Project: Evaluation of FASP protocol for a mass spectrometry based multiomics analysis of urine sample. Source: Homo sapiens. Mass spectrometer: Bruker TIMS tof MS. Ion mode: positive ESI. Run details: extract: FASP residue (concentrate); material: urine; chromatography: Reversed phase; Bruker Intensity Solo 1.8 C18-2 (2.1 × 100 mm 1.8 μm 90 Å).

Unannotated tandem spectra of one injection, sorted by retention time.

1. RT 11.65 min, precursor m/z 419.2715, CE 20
45.033:28 137.005:13 155.009:29 159.911:6 172.919:20 178.888:6 182.102:18 185.935:30 199.023:19 199.989:6 217.027:19 275.062:35 287.141:17 295.167:31 301.162:18 333.162:33 356.303:35 358.166:22 419.272:100

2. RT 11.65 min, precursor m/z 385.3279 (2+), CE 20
41.038:76 43.056:100 45.061:49 67.053:54 69.069:69 84.045:49 107.073:74 117.067:59 123.115:63 145.100:50 164.918:74 195.116:37 196.080:43 197.115:49 214.043:53 214.649:81 223.168:60 237.237:60 279.106:54 289.023:53 296.074:50 296.927:41

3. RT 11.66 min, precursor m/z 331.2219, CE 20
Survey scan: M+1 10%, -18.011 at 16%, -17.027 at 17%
56.050:91 123.115:94 132.904:60 178.918:72 197.010:75 205.122:79 217.094:55 217.191:66 218.117:89 248.055:74 256.130:62 270.160:100

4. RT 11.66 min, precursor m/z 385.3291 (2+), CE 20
41.038:100 55.054:68 67.055:90 71.073:89 71.084:62 97.064:81 130.050:48 133.101:46 138.100:38 146.046:48 151.056:51 155.992:46 163.919:40 171.115:65 184.072:51 185.517:42 215.103:63 225.129:49 225.157:42 236.237:58 264.268:40 366.330:43

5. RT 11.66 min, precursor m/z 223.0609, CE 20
41.038:59 43.088:6 44.978:28 45.016:8 45.024:37 45.033:30 87.007:69 94.943:6 109.100:25 125.484:6 130.076:21 133.012:70 133.101:20 149.130:22 162.966:33 180.940:21 191.003:29 192.573:6 207.031:100 208.034:51

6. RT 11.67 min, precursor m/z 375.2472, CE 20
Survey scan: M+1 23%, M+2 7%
40.025:18 125.057:16 135.040:16 148.004:14 159.151:2 206.161:11 212.125:13 225.927:2 262.172:12 262.320:2 263.160:12 270.186:7 291.025:11 297.909:2 325.134:5 332.130:8 332.160:12 356.258:5 375.248:100

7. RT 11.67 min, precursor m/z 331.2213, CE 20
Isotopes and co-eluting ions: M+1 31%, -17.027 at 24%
54.062:35 61.039:71 69.069:94 71.085:95 120.082:83 128.948:79 143.069:65 159.080:42 161.124:32 176.969:52 180.151:59 197.093:52 200.044:50 228.146:100 269.248:35 284.287:56 301.165:44 312.062:53 312.135:58 331.221:94

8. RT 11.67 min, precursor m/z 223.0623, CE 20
41.038:70 42.034:46 44.979:46 45.015:38 57.071:58 68.088:8 73.046:68 104.872:8 136.305:8 145.271:8 145.311:8 146.105:8 177.742:8 180.620:8 189.808:8 191.000:100 191.997:31 195.304:8 207.031:79 209.009:10

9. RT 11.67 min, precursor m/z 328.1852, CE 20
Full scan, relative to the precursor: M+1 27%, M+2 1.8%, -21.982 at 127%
46.042:7 50.989:7 63.961:7 90.016:7 105.070:36 130.066:37 133.084:34 142.946:30 145.066:31 146.988:16 173.134:30 180.935:7 209.037:30 215.971:41 218.895:7 239.059:31 249.014:20 249.128:22 263.993:22 264.199:31 282.108:30 328.187:100

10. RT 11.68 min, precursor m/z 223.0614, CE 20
45.015:65 63.540:6 73.046:36 84.088:28 95.086:37 109.309:6 115.002:72 117.118:6 118.999:17 120.087:13 133.985:37 160.950:13 162.972:31 190.999:62 191.999:26 207.030:100 209.013:14

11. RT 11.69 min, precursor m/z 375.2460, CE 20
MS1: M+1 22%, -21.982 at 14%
55.053:27 116.972:20 159.121:13 170.088:16 195.109:17 199.762:4 217.998:4 219.077:5 219.135:20 229.980:8 247.155:16 248.157:20 264.294:11 279.060:20 284.351:4 293.966:27 294.087:8 339.197:14 356.134:12 357.257:10 375.248:100

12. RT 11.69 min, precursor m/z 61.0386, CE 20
47.487:100 49.096:100

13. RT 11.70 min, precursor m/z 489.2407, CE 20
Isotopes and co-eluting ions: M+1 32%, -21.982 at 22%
67.056:26 96.988:27 145.103:28 185.093:36 199.015:36 240.138:19 267.007:21 298.805:6 342.257:30 347.705:24 362.211:62 373.178:25 387.241:27 466.378:6 473.242:24 489.239:100

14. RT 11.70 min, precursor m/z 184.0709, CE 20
92.038:100 163.200:100

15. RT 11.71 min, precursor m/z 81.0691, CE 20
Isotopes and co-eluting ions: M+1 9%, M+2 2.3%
44.341:100

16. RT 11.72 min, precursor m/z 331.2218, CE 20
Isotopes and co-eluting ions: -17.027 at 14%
43.053:41 57.070:34 67.056:19 79.056:18 133.064:17 167.104:28 171.032:5 202.786:5 257.135:22 284.292:18 294.239:19 300.058:5 331.222:100

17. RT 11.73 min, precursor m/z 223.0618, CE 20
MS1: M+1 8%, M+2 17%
42.999:13 45.019:31 55.052:48 91.059:26 115.005:32 118.996:60 133.012:19 160.952:93 164.981:38 177.956:21 181.098:47 190.999:35 207.029:100 208.032:61

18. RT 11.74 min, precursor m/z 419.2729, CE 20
41.038:24 57.070:39 123.044:31 128.061:7 136.047:21 145.099:23 149.816:5 162.945:17 166.076:10 199.023:11 203.178:11 217.029:16 218.035:16 322.923:13 327.099:10 361.132:10 372.769:20 382.260:20 383.003:5 384.217:14 401.178:16 419.271:100

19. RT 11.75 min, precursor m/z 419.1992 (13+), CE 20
56.937:14 61.040:94 70.073:44 112.049:71 147.116:76 169.103:42 177.102:64 199.017:61 201.111:44 217.031:100 231.116:64 261.146:62 285.175:74 303.170:68 340.147:50 341.101:53 359.220:47 400.209:44 419.199:48 421.055:48 501.346:39 504.335:55

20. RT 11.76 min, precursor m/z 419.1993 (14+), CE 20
44.406:47 56.594:12 61.039:65 68.129:12 75.312:12 133.098:100 148.120:46 191.101:69 200.024:69 203.177:58 207.051:70 217.031:99 243.134:68 302.101:43 340.156:43 361.031:39 381.286:66 385.197:66 393.608:12 419.203:38 421.274:22 454.567:12

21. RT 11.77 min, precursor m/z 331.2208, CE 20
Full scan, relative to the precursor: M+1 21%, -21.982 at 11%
43.053:47 57.068:50 85.102:36 117.068:34 134.101:25 191.952:40 202.073:12 209.021:21 223.107:7 233.132:24 243.134:35 255.205:21 259.096:18 259.110:21 284.220:28 314.302:20 331.222:100

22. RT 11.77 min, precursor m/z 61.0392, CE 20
61.005:100

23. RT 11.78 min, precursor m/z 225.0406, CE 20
41.039:84 43.054:71 44.119:12 45.015:59 55.054:100 57.069:69 67.053:84 69.069:77 87.629:12 114.064:64 120.032:56 133.019:55 133.782:26 137.029:77 186.892:12 208.031:67 225.039:53

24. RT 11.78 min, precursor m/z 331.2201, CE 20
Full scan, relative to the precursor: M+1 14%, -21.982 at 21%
41.037:62 43.054:100 58.002:14 71.084:59 119.087:70 150.099:91 171.079:58 171.118:32 179.084:50 215.139:50 217.120:26 226.085:70 257.163:55 261.222:36 267.169:42 269.188:39 306.983:14 313.152:41 314.049:14 314.084:52 314.274:45 331.218:73

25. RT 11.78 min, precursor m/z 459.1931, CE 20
41.039:41 43.053:28 45.033:34 45.044:32 61.038:31 62.981:36 82.076:32 107.084:23 115.038:31 120.964:20 136.049:25 150.138:32 151.145:21 165.125:20 185.993:22 231.065:22 231.083:23 269.222:28 287.239:23 309.271:22 363.288:25 459.193:100

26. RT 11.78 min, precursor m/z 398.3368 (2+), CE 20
41.038:50 45.033:100 55.053:31 57.070:34 69.070:66 71.087:20 81.071:22 85.029:19 91.053:22 94.072:19 99.068:19 105.071:24 119.084:28 121.061:39 123.117:23 145.098:20 147.115:81 184.071:40 203.177:89 211.126:20 221.190:19 264.268:21

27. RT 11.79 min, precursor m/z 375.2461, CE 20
42.036:11 43.053:5 46.065:10 55.054:9 57.070:15 70.064:8 76.039:10 85.009:9 95.085:10 132.102:6 133.102:5 134.989:14 153.280:2 172.963:7 200.198:2 230.271:2 231.173:5 243.170:8 277.212:4 330.337:7 356.267:15 375.247:100

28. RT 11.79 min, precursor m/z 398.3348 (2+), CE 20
45.033:100 45.041:29 55.053:47 57.033:22 57.070:62 69.069:85 73.027:21 81.070:19 127.054:22 129.069:23 133.086:26 133.100:22 147.113:51 149.092:23 184.070:41 196.942:21 203.171:34 209.115:20 217.013:25 235.106:19 251.087:25 264.266:26

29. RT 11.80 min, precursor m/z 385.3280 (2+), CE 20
45.032:28 51.021:31 55.054:100 56.049:42 124.999:42 147.114:31 159.115:26 161.129:25 171.116:20 181.938:18 184.075:29 193.160:37 199.022:15 218.126:24 265.270:14 308.168:24 318.978:18 326.165:13 339.165:37 339.232:22 387.209:50 430.303:16

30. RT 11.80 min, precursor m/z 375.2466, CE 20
41.038:30 43.054:23 44.050:21 45.032:25 51.746:4 57.070:56 70.065:12 115.018:15 148.007:22 172.119:20 183.077:19 212.146:17 225.242:8 246.153:23 249.106:34 296.245:10 313.213:21 332.228:6 334.144:10 355.266:22 359.216:16 375.247:100

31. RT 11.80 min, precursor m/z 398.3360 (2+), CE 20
41.039:100 45.033:95 55.054:32 61.027:24 69.070:22 70.073:19 91.053:21 96.017:19 97.101:22 124.999:30 133.100:25 145.098:22 147.112:41 163.089:20 163.525:32 184.072:50 185.128:19 186.078:22 201.144:24 227.187:22 262.253:29 264.267:29

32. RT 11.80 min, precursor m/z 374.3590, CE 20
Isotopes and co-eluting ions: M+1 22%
45.033:17 57.071:32 67.056:22 121.063:13 174.135:17 176.968:21 184.120:7 227.145:7 259.163:9 283.120:4 346.133:3 355.264:16 357.304:20 374.358:100

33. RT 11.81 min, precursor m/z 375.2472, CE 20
42.034:16 42.042:14 58.064:23 61.042:19 70.064:22 107.086:18 126.020:16 132.103:16 148.003:15 150.110:23 199.145:15 239.027:18 246.118:11 249.106:20 256.019:17 269.139:14 272.167:11 289.628:20 295.089:12 330.330:12 356.146:13 375.247:100

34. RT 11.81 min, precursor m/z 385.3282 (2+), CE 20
41.038:59 43.017:36 43.054:48 55.018:49 55.054:100 56.050:58 69.070:94 106.073:48 106.087:56 156.090:32 179.066:33 184.070:52 196.112:43 236.233:41 245.219:42 248.994:41 262.249:39 265.270:42 324.124:33 340.355:48 349.148:30 378.914:74

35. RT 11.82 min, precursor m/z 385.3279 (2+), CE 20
44.048:100 44.059:70 45.039:55 66.035:66 67.067:48 73.028:42 107.085:79 110.061:54 111.024:65 143.082:55 182.097:42 184.074:90 197.127:38 217.030:44 239.175:63 264.271:58 305.034:52 322.276:45 341.356:42 351.216:44 361.332:92 370.190:56

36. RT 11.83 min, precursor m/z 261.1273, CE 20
55.933:34 59.029:21 71.084:85 135.944:100 149.094:70 166.069:94 261.128:94

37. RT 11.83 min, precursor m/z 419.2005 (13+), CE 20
55.055:45 98.984:36 105.069:53 119.086:59 133.101:33 172.426:28 181.005:64 199.017:100 199.037:39 199.998:31 217.031:72 218.030:28 225.157:28 242.132:36 276.163:33 287.138:61 325.275:28 345.101:43 356.214:28 411.286:32 419.197:28 421.255:24

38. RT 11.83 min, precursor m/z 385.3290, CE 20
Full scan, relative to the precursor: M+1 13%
45.032:78 55.079:14 57.069:73 103.053:100 104.103:97 123.079:79 124.999:59 128.077:97 148.000:67 157.099:62 175.929:54 184.075:51 211.147:57 241.192:78 251.181:40 272.149:68 272.207:81 279.017:27 305.202:52 340.353:44 368.189:57 381.098:40

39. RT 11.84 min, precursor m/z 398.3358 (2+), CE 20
43.018:28 43.053:29 43.064:28 45.033:100 53.041:23 55.055:35 55.067:34 61.040:23 71.053:25 82.955:35 89.061:33 119.059:32 121.063:33 134.092:32 184.071:40 227.126:35 254.072:35 262.250:51 265.271:22 271.150:19 291.190:22 362.169:22

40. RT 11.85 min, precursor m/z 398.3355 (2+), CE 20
42.042:60 43.054:29 45.032:100 55.055:50 60.082:42 67.053:44 71.085:36 71.950:53 95.088:39 121.057:34 125.002:38 128.061:30 184.072:82 248.207:31 262.259:28 265.267:64 292.916:36 304.984:32 327.228:28 358.089:37 379.192:37 443.249:28

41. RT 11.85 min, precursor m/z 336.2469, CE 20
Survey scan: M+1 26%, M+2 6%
57.033:23 83.021:5 119.082:7 120.096:4 129.068:11 143.083:18 193.219:3 203.175:21 236.779:3 317.207:14 336.247:100

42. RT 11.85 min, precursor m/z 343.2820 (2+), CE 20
45.033:21 49.959:5 55.053:100 64.472:5 69.068:28 71.084:9 84.206:7 121.062:17 123.078:16 133.084:18 151.075:31 158.110:37 184.070:22 207.441:5 230.046:21 250.215:21 251.453:5 264.267:19 325.216:43 421.391:5 435.792:5 485.234:5

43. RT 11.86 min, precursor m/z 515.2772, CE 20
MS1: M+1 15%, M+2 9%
41.039:12 45.037:8 69.071:12 80.063:14 117.055:8 146.058:15 165.091:8 189.166:9 217.154:9 275.233:9 295.261:9 305.207:12 307.091:9 311.134:11 312.168:10 339.248:100 340.251:36 341.206:11 416.014:9 473.155:10 499.220:16 515.281:38

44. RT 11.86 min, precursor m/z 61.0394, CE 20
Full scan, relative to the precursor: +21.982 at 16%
56.204:100

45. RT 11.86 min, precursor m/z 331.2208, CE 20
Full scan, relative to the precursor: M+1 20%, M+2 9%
43.053:23 163.070:42 168.801:9 203.068:29 268.133:40 269.253:57 273.222:42 331.225:100

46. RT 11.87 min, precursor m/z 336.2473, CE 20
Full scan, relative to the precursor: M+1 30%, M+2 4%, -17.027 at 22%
55.055:28 171.108:16 195.069:9 217.049:9 231.121:17 264.982:19 295.926:16 299.066:5 321.309:25 336.245:100

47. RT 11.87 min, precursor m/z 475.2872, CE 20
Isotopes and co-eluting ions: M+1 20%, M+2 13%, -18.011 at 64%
43.053:61 55.054:57 57.071:100 69.070:54 83.083:83 91.054:74 104.105:80 105.067:87 107.086:37 150.098:49 157.015:56 178.092:66 239.236:41 241.192:49 281.142:36 281.281:54 301.176:84 327.143:53 327.249:30 359.193:40 410.305:54 449.361:47

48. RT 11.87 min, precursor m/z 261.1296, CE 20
55.935:32 69.034:25 71.048:40 90.946:30 95.086:51 123.947:24 147.818:6 189.122:32 261.129:100

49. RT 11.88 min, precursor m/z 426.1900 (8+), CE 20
53.038:36 71.084:44 96.923:24 110.104:26 120.050:27 133.062:38 136.040:12 165.088:100 179.086:32 184.074:10 184.123:23 190.964:17 203.105:33 221.112:31 243.141:28 247.243:25 273.793:15 283.167:15 399.299:38 409.149:29 426.192:30 428.271:29

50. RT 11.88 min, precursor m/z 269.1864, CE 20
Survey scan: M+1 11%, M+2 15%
67.054:100 111.041:60 121.064:57 128.107:36 143.091:40 145.100:43 210.134:42 221.131:58 241.191:57

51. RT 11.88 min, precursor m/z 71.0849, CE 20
55.795:100

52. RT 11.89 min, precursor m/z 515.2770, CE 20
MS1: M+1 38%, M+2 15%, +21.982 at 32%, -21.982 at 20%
55.942:3 168.099:22 241.856:3 272.157:11 293.959:3 303.233:14 339.249:100 339.272:3 340.248:15 341.208:14 385.777:3 417.657:3 418.881:15 431.707:3 483.103:3

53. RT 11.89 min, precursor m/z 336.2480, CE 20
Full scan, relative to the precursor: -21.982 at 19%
52.003:43 53.036:14 95.011:64 119.082:96 162.145:12 197.944:32 221.232:29 224.097:78 238.956:39 336.246:100

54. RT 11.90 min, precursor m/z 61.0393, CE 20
40.078:100 43.593:100

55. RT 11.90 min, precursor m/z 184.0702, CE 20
51.023:100 70.263:16 121.277:16 179.557:16

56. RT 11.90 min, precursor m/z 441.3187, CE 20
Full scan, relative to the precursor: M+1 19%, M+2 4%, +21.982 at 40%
57.072:90 71.086:92 89.060:97 119.084:44 124.969:59 137.022:41 143.083:62 171.118:100 177.091:62 199.070:62 209.078:46 209.114:46 243.031:89 255.122:76 267.084:60 291.230:48 301.179:40 362.906:44 381.099:56 410.292:44 413.309:78 425.391:67

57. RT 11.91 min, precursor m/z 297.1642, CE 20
45.058:6 47.990:47 55.053:22 56.063:33 67.057:30 71.086:36 94.005:6 106.063:21 110.068:27 175.144:26 177.989:30 189.930:6 232.168:22 297.165:100

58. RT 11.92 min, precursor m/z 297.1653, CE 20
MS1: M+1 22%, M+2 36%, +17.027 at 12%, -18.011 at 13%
41.042:24 43.054:22 63.920:5 67.055:30 81.071:26 84.938:11 112.988:23 175.018:5 184.104:27 196.039:19 197.132:23 247.877:5 251.235:7 260.856:5 279.154:20 281.053:27 297.167:100

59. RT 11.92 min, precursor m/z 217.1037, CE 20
55.054:100 82.803:29 114.985:97 120.056:29

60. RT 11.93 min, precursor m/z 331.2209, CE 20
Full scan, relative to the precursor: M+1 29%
57.070:48 60.043:42 79.052:30 109.100:35 124.024:7 137.101:7 145.967:7 161.054:53 204.041:65 207.114:30 221.187:39 222.877:40 235.925:16 270.850:9 315.086:36 315.192:22 331.220:100

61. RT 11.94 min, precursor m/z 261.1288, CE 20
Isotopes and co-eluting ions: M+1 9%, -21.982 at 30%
59.050:100 65.037:39 113.094:63 120.948:11 123.080:56 130.064:37 135.117:24 177.988:56 261.129:71

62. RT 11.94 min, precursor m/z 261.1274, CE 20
55.054:46 93.375:12 109.028:62 137.775:12 142.441:12 159.114:42 187.146:69 193.219:12 243.167:18 245.867:12 261.129:100

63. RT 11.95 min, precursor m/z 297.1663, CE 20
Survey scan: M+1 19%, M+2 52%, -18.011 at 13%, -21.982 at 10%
41.039:7 83.021:17 93.956:5 161.102:5 176.964:12 179.141:20 205.010:28 219.139:28 237.142:26 297.163:100
